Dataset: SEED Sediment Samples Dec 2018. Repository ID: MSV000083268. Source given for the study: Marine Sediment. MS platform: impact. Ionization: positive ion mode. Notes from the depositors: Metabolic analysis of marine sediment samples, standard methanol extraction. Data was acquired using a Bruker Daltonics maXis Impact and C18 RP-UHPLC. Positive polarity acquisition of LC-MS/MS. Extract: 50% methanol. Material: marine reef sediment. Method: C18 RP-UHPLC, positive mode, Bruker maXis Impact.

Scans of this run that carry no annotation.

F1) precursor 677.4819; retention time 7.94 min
vs >50%: m/z 677.4819
m 5-20%: m/z 200.9520
w <5%: m/z 226.9470

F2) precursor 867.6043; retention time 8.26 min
vs >50%: m/z 867.6002
w <5%: m/z 140.0671 / 200.9514 / 226.9491 / 326.8971

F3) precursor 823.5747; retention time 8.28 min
vs >50%: m/z 823.5757
w <5%: m/z 83.9671 / 90.9766 / 200.9524 / 216.9229 / 226.9526 / 352.8947 / 412.8576

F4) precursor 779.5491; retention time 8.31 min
vs >50%: m/z 779.5490
w <5%: m/z 216.9221 / 226.9514 / 232.9111 / 301.2220

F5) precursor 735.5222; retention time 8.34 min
vs >50%: m/z 735.5231
w <5%: m/z 200.9550

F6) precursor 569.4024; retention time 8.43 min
vs >50%: m/z 569.4017
m 5-20%: m/z 226.9497
w <5%: m/z 128.9522 / 158.9623 / 284.3055

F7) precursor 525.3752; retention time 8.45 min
vs >50%: m/z 525.3755
m 5-20%: m/z 522.5972 / 523.3572
w <5%: m/z 128.9535

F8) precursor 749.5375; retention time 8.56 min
vs >50%: m/z 749.5396
m 5-20%: m/z 200.9474 / 216.9203 / 226.9528
w <5%: m/z 158.9553 / 218.9199

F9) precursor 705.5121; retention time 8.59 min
vs >50%: m/z 705.5148
s 20-50%: m/z 226.9516
m 5-20%: m/z 90.9762 / 158.9632
w <5%: m/z 200.9518 / 216.9232 / 232.9089 / 294.9431 / 368.8991 / 703.4511

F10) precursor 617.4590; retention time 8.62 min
vs >50%: m/z 617.4606
s 20-50%: m/z 540.0060
m 5-20%: m/z 475.9927 / 477.9950 / 558.0169
w <5%: m/z 331.9533 / 393.9714 / 413.9818 / 415.9679 / 455.9799

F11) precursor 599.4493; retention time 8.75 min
vs >50%: m/z 599.4492
m 5-20%: m/z 200.9519
w <5%: m/z 158.9611 / 190.9234 / 226.9496 / 310.9290 / 596.6160 / 597.3483

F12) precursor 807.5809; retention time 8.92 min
vs >50%: m/z 807.5803
m 5-20%: m/z 158.9648 / 200.9509 / 216.9229 / 226.9500
w <5%: m/z 310.9242 / 336.9268

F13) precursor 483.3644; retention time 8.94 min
vs >50%: m/z 483.3642
m 5-20%: m/z 90.9755 / 481.2645
w <5%: m/z 184.8883 / 228.2350 / 242.8455 / 244.8417 / 481.3389

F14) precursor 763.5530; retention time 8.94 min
vs >50%: m/z 763.5533
m 5-20%: m/z 226.9522
w <5%: m/z 90.9761 / 158.9631 / 200.9480 / 216.9215 / 294.9456 / 352.8947 / 362.9259 / 420.8787

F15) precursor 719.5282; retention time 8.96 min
vs >50%: m/z 719.5291
m 5-20%: m/z 174.9519
w <5%: m/z 200.9502 / 226.9528 / 242.9371 / 310.8273 / 310.9240 / 378.9185 / 380.8154 / 388.8568

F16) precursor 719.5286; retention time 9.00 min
vs >50%: m/z 719.5284
m 5-20%: m/z 158.9622 / 174.9529 / 200.9502 / 310.9285 / 378.9176
w <5%: m/z 242.9385 / 320.8618 / 446.8988

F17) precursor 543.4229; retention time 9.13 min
vs >50%: m/z 543.4238
m 5-20%: m/z 200.9510
w <5%: m/z 64.9777 / 90.9761 / 158.9638 / 184.8891 / 252.8722 / 256.2638 / 540.5333 / 541.5410

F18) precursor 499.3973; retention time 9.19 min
vs >50%: m/z 499.3963
m 5-20%: m/z 90.9755 / 158.9636 / 184.8869 / 226.9510
w <5%: m/z 252.8776 / 320.8635

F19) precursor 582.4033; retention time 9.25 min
vs >50%: m/z 582.4026
s 20-50%: m/z 242.8476
m 5-20%: m/z 158.9644 / 184.8888 / 216.9212 / 226.9540 / 252.8758 / 302.8550 / 310.8307 / 378.8178

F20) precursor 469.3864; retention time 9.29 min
vs >50%: m/z 469.3878
m 5-20%: m/z 64.9782 / 200.9521

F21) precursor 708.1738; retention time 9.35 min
vs >50%: m/z 708.1674
s 20-50%: m/z 200.9514
m 5-20%: m/z 90.9751 / 158.9646 / 174.9532 / 216.9212 / 226.9513 / 232.9073 / 310.8366 / 336.9281

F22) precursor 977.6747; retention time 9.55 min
vs >50%: m/z 226.9516 / 977.6738
s 20-50%: m/z 362.9251
m 5-20%: m/z 158.9628 / 200.9507 / 227.9543 / 368.8839 / 378.9173 / 430.9181 / 566.8911

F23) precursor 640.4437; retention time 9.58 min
vs >50%: m/z 640.4445
s 20-50%: m/z 200.9524
m 5-20%: m/z 90.9752 / 158.9639 / 184.8871 / 283.2616 / 311.2946 / 638.1351 / 638.6152
w <5%: m/z 637.1483

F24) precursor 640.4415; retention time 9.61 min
vs >50%: m/z 200.9516 / 640.4453
s 20-50%: m/z 311.2975
m 5-20%: m/z 90.9752 / 158.9617 / 174.9534 / 226.9486 / 242.8446 / 283.2633 / 638.6157

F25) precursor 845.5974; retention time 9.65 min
vs >50%: m/z 845.5963
w <5%: m/z 158.9646 / 174.9527 / 200.9503 / 216.9221 / 226.9513 / 310.9300 / 336.9259 / 368.8856 / 844.0703

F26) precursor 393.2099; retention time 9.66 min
vs >50%: m/z 393.2095
m 5-20%: m/z 90.9764 / 184.8902 / 226.9516

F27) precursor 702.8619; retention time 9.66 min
vs >50%: m/z 226.9503
s 20-50%: m/z 158.9632
m 5-20%: m/z 90.9783 / 200.9522 / 227.9521 / 294.9355 / 362.9275 / 430.9137
w <5%: m/z 336.9226 / 362.8493

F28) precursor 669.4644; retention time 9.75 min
vs >50%: m/z 669.4645
s 20-50%: m/z 200.9512 / 226.9526
m 5-20%: m/z 90.9768 / 158.9629 / 216.9216 / 311.2974 / 667.4052
w <5%: m/z 264.9249 / 312.3033

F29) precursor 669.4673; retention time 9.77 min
vs >50%: m/z 669.4675
s 20-50%: m/z 158.9640 / 200.9517 / 226.9503
m 5-20%: m/z 90.9758 / 216.9228 / 311.2892 / 326.8964 / 394.8795 / 667.4005

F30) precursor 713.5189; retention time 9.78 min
vs >50%: m/z 713.5185
w <5%: m/z 158.9648 / 200.9505 / 216.9238 / 226.9510

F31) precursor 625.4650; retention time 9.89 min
vs >50%: m/z 622.0291 / 625.4647
m 5-20%: m/z 226.9507 / 540.0065 / 623.0325
w <5%: m/z 158.9627 / 216.9237 / 393.9749 / 475.9980 / 477.9891

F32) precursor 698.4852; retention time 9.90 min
vs >50%: m/z 226.9500 / 698.4874
m 5-20%: m/z 90.9760 / 158.9631 / 200.9519 / 218.9179 / 294.9420 / 326.8994 / 362.9266
w <5%: m/z 216.9211

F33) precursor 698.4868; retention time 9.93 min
vs >50%: m/z 226.9515 / 698.4856
s 20-50%: m/z 158.9622 / 200.9511
m 5-20%: m/z 90.9756 / 216.9232 / 218.9218 / 232.9125 / 294.9364 / 362.9242

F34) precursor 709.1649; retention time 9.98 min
vs >50%: m/z 200.9519 / 709.1649
s 20-50%: m/z 226.9523 / 707.1665
m 5-20%: m/z 90.9777 / 158.9643 / 216.9219 / 232.9112 / 336.9313 / 707.4740

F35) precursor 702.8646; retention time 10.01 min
vs >50%: m/z 226.9509
s 20-50%: m/z 158.9642
m 5-20%: m/z 200.9527 / 362.9259 / 430.9126 / 699.4879
w <5%: m/z 90.9750 / 216.9223 / 227.9534 / 294.8642

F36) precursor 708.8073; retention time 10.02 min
vs >50%: m/z 200.9521
s 20-50%: m/z 158.9624 / 226.9495 / 707.1699
m 5-20%: m/z 90.9770 / 174.9534 / 216.9221 / 310.9290 / 336.9295 / 378.9121

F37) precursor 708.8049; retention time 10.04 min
vs >50%: m/z 200.9524
s 20-50%: m/z 226.9532 / 336.9261 / 707.1722
m 5-20%: m/z 90.9749 / 158.9616 / 216.9204 / 218.9190 / 232.9123 / 368.8821

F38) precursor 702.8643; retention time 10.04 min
vs >50%: m/z 226.9510
s 20-50%: m/z 158.9635
m 5-20%: m/z 200.9513 / 294.9371 / 362.9274 / 430.9130
w <5%: m/z 90.9779 / 226.8705 / 294.8610 / 613.5699

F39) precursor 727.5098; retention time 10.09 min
vs >50%: m/z 727.5062
s 20-50%: m/z 158.9647 / 200.9507 / 216.9219 / 226.9508 / 685.4314
m 5-20%: m/z 90.9755 / 218.9185 / 252.8746 / 320.8626

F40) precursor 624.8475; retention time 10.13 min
vs >50%: m/z 622.0284
s 20-50%: m/z 623.0319
m 5-20%: m/z 158.9637 / 216.9210 / 226.9499 / 540.0065
w <5%: m/z 90.9757 / 393.9744 / 477.9892 / 558.0195

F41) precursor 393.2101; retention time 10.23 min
vs >50%: m/z 393.2101
m 5-20%: m/z 90.9758
w <5%: m/z 149.0195 / 158.9636 / 186.8835 / 226.9520 / 391.1972

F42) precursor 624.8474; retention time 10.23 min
vs >50%: m/z 622.0287
m 5-20%: m/z 158.9634 / 216.9214 / 226.9508 / 540.0074 / 623.0331
w <5%: m/z 90.9754 / 200.9514 / 475.9942 / 558.0161

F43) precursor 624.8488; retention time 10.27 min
vs >50%: m/z 622.0298
m 5-20%: m/z 158.9629 / 216.9220 / 226.9506 / 540.0089 / 623.0339
w <5%: m/z 90.9747 / 218.9211 / 477.9881 / 558.0140

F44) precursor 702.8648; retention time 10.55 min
vs >50%: m/z 226.9512
s 20-50%: m/z 158.9639
m 5-20%: m/z 90.9762 / 200.9527 / 216.9227 / 294.9382 / 362.9275 / 569.3815
w <5%: m/z 218.9190 / 430.9153

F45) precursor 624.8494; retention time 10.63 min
vs >50%: m/z 622.0292
s 20-50%: m/z 216.9221 / 226.9505
m 5-20%: m/z 90.9758 / 158.9634 / 218.9183 / 477.9888 / 540.0079 / 558.0165 / 623.0323

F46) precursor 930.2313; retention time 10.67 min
vs >50%: m/z 226.9507 / 930.2283
s 20-50%: m/z 158.9630 / 216.9230
m 5-20%: m/z 200.9511 / 218.9205 / 352.8960 / 362.9250 / 420.8842 / 430.9155

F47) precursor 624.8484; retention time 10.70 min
vs >50%: m/z 622.0287
s 20-50%: m/z 226.9509
m 5-20%: m/z 158.9632 / 216.9212 / 218.9197 / 540.0079 / 558.0178 / 623.0338
w <5%: m/z 90.9760 / 477.9935

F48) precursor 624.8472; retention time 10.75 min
vs >50%: m/z 622.0296
s 20-50%: m/z 226.9508
m 5-20%: m/z 90.9755 / 158.9636 / 216.9233 / 218.9191 / 540.0082 / 623.0348
w <5%: m/z 393.9720 / 477.9932

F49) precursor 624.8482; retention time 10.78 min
vs >50%: m/z 622.0285
s 20-50%: m/z 226.9506
m 5-20%: m/z 158.9632 / 216.9217 / 218.9193 / 477.9873 / 540.0079 / 623.0304
w <5%: m/z 90.9768 / 200.9524

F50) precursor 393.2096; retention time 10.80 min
vs >50%: m/z 393.2101
m 5-20%: m/z 90.9767 / 158.9664
w <5%: m/z 226.9507

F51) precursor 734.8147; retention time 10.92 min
vs >50%: m/z 226.9513
s 20-50%: m/z 158.9644 / 200.9509
m 5-20%: m/z 90.9760 / 216.9205 / 218.9206 / 352.8954 / 362.9257 / 394.8897 / 430.9089

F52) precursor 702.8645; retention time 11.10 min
vs >50%: m/z 226.9509
s 20-50%: m/z 158.9633
m 5-20%: m/z 90.9764 / 227.9539 / 294.9370 / 362.9260 / 430.9133
w <5%: m/z 200.9518 / 216.9222

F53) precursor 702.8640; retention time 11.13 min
vs >50%: m/z 226.9507
s 20-50%: m/z 158.9633
m 5-20%: m/z 90.9765 / 294.9379 / 362.9278
w <5%: m/z 200.9525 / 227.9529 / 430.9135

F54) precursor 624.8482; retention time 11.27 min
vs >50%: m/z 622.0293
s 20-50%: m/z 216.9212 / 226.9514 / 623.0317
m 5-20%: m/z 90.9762 / 158.9632 / 200.9527 / 218.9199 / 352.8974 / 540.0060

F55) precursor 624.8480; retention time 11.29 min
vs >50%: m/z 622.0295
s 20-50%: m/z 158.9638 / 226.9509
m 5-20%: m/z 90.9761 / 216.9235 / 218.9196 / 540.0094 / 623.0314
w <5%: m/z 352.8955 / 558.0227

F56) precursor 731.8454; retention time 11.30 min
vs >50%: m/z 226.9507
s 20-50%: m/z 158.9629
m 5-20%: m/z 90.9765 / 200.9522 / 216.9214 / 227.9607 / 294.9371 / 362.9269 / 687.4438
w <5%: m/z 336.9261

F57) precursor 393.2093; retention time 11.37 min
vs >50%: m/z 393.2098
m 5-20%: m/z 90.9756 / 226.9512

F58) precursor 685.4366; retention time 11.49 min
vs >50%: m/z 685.4366
s 20-50%: m/z 216.9224 / 226.9512
m 5-20%: m/z 90.9783 / 158.9632 / 200.9523 / 218.9168
w <5%: m/z 206.8884 / 222.9769 / 559.5186

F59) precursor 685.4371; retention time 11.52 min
vs >50%: m/z 685.4355
s 20-50%: m/z 216.9227 / 226.9511
m 5-20%: m/z 158.9642 / 200.9501 / 218.9181 / 352.8971
w <5%: m/z 80.9454 / 90.9772 / 208.8908

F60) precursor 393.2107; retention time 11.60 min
vs >50%: m/z 393.2098
m 5-20%: m/z 90.9751 / 158.9652 / 226.9492 / 391.1932

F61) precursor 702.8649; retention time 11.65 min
vs >50%: m/z 226.9509
s 20-50%: m/z 158.9632
m 5-20%: m/z 90.9760 / 294.9387 / 362.9268 / 430.9124
w <5%: m/z 227.9541

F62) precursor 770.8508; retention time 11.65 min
vs >50%: m/z 226.9514
s 20-50%: m/z 362.9250
m 5-20%: m/z 158.9639 / 294.9372 / 430.9131
w <5%: m/z 90.9764 / 200.9523 / 227.9561 / 498.9035

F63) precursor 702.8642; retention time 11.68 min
vs >50%: m/z 226.9514
s 20-50%: m/z 158.9638
m 5-20%: m/z 90.9761 / 294.9376 / 362.9257 / 430.9142
w <5%: m/z 227.9561

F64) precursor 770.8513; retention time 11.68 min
vs >50%: m/z 226.9511
s 20-50%: m/z 362.9264
m 5-20%: m/z 158.9636 / 294.9371 / 430.9109
w <5%: m/z 90.9759 / 200.9507 / 227.9539

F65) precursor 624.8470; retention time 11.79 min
vs >50%: m/z 622.0299
s 20-50%: m/z 216.9230 / 226.9514
m 5-20%: m/z 90.9761 / 158.9630 / 218.9197 / 455.9871 / 540.0052 / 623.0291
w <5%: m/z 558.0228

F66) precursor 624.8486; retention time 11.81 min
vs >50%: m/z 622.0296
s 20-50%: m/z 216.9206 / 226.9509
m 5-20%: m/z 90.9765 / 158.9646 / 200.9521 / 218.9205 / 477.9871 / 540.0088 / 623.0339

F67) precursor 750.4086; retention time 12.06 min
vs >50%: m/z 709.3812 / 711.3817
s 20-50%: m/z 710.3845
m 5-20%: m/z 226.9510 / 712.3835
w <5%: m/z 216.9219 / 713.3860

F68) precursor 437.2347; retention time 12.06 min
vs >50%: m/z 437.2348
m 5-20%: m/z 184.8896 / 435.2206
w <5%: m/z 90.9755 / 158.9664 / 216.9225 / 252.8772 / 435.2546

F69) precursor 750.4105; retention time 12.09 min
vs >50%: m/z 709.3809 / 711.3824
s 20-50%: m/z 710.3854
m 5-20%: m/z 216.9224 / 226.9522 / 712.3820
w <5%: m/z 158.9638 / 200.9513 / 693.3600 / 713.3790

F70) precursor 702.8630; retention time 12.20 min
vs >50%: m/z 226.9507
s 20-50%: m/z 158.9636
m 5-20%: m/z 90.9762 / 362.9256 / 430.9139
w <5%: m/z 227.9541 / 294.9395

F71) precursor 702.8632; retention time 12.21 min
vs >50%: m/z 226.9512
s 20-50%: m/z 158.9637
m 5-20%: m/z 90.9771 / 362.9260
w <5%: m/z 200.9506 / 227.9543 / 294.9403 / 430.9140
